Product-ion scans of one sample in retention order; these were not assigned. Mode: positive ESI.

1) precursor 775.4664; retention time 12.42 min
225.254	46
226.989	58
311.306	62
439.935	54
496.372	60
522.682	100
523.404	66
553.588	47
771.619	54
773.721	48

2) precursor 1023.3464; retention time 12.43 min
137.155	8
226.990	8
497.392	9
537.386	10
751.656	100
752.662	50
753.659	26
773.640	8
977.637	21
1018.942	8

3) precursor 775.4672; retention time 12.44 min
362.985	37
495.376	100
497.396	38
522.400	34
522.685	54
523.414	34
524.421	38
575.597	43
772.599	34
772.983	71

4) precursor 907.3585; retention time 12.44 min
226.990	16
362.990	22
498.986	17
583.356	23
777.669	17
837.627	17
839.630	100
840.633	38
841.630	16
905.825	15

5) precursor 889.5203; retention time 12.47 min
226.953	15
309.277	10
467.538	12
494.549	12
497.306	24
498.923	11
751.533	100
752.534	31
753.539	23
887.662	18

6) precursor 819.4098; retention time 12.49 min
353.331	13
495.385	10
497.398	10
498.396	13
591.610	26
592.607	16
751.670	100
752.676	57
753.673	16
817.660	60

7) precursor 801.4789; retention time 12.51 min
226.924	8
362.877	3
430.857	6
498.825	3
522.530	3
523.522	2
566.804	3
733.353	2
799.361	2
801.479	100

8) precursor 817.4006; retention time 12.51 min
230.966	18
362.874	19
495.230	18
497.241	29
579.197	22
591.415	58
593.421	23
751.432	94
752.435	46
817.404	100

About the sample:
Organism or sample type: Cyanobacteria
Instrument: maXis
Preparation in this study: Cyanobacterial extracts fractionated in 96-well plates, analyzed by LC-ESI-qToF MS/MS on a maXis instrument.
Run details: method: LC-ESI-qToF MS/MS, maXis
Dataset: Cyanobacteria
